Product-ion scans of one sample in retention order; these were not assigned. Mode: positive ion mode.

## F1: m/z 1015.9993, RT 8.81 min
strong (>30%): 136.062 410.027
medium (5-30%): 137.066 348.071 428.037
weak (<5%): 97.029 182.881 216.032 330.063 343.207 357.212 379.049 380.665 395.443 411.028 508.003 640.186 964.707

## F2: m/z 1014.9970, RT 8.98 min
strong (>30%): 136.063 410.027
medium (5-30%): 97.029 137.066 348.071 428.038
weak (<5%): 150.065 190.110 232.083 330.063 411.028 429.040 507.998 623.015 699.846 708.753 899.360 947.750

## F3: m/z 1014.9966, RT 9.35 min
strong (>30%): 136.063 410.028
medium (5-30%): 92.043 97.029 348.071 428.038
weak (<5%): 137.066 178.075 205.010 232.084 411.027 508.001 518.557

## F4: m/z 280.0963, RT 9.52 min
strong (>30%): 157.050 158.053 219.058 280.098
medium (5-30%): 133.050 134.054 159.055 201.046
weak (<5%): 71.886 81.071 95.087 109.102 121.102 129.019 130.022 149.024 180.020 220.061

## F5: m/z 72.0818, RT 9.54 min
strong (>30%): 55.055 72.082
medium (5-30%): 56.051 57.059 70.066
weak (<5%): 53.040 56.058 59.512 59.675 61.438 70.049

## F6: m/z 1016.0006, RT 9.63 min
strong (>30%): 136.062
medium (5-30%): 348.072 410.028 428.036
weak (<5%): 78.889 94.953 97.029 137.066 330.061 508.006 644.776 655.174 717.118 773.830

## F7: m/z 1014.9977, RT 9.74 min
strong (>30%): 136.062
medium (5-30%): 410.027 428.037
weak (<5%): 97.029 137.067 246.956 348.069 502.735

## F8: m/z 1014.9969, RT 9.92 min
strong (>30%): 136.063
medium (5-30%): 348.070 410.026 428.035
weak (<5%): 153.901 382.914 569.551 767.514 871.256

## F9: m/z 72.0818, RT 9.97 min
strong (>30%): 55.055 57.058 72.082
medium (5-30%): 56.050 70.066
weak (<5%): 62.024 69.323

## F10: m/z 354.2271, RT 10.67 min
strong (>30%): 85.029 221.118
medium (5-30%): 175.113 203.108 222.122
weak (<5%): 57.034 57.071 59.061 86.032 92.041 161.096 176.115 193.124 204.110 221.096 223.125 277.180

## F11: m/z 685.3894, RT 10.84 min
strong (>30%): 685.389
medium (5-30%): 63.988 92.043 182.807 209.920 438.994 502.837 674.226

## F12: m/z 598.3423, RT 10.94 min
strong (>30%): 598.343
medium (5-30%): 57.958 59.061 150.015 339.419 502.839

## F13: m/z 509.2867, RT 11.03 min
strong (>30%): 509.290
medium (5-30%): 59.061 136.063 184.074
weak (<5%): 465.520

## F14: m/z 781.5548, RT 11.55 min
strong (>30%): 184.074
medium (5-30%): 86.097 146.982
weak (<5%): 60.082 104.108 118.123 125.000 185.078 577.513

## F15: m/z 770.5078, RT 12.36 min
strong (>30%): 184.074
medium (5-30%): 86.097 162.956
weak (<5%): 85.080 91.934 92.042 125.001 146.984 317.845

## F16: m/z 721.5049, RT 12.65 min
strong (>30%): 59.062 184.074
medium (5-30%): 185.077
weak (<5%): 56.928 86.097 92.044 175.958 389.787 400.301

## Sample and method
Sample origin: Homo sapiens
Acquired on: Q Exactive
Study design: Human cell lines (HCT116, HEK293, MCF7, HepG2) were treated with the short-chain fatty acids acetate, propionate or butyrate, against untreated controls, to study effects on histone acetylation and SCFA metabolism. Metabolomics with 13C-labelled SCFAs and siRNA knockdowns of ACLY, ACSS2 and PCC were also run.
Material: cultured cells
Dataset: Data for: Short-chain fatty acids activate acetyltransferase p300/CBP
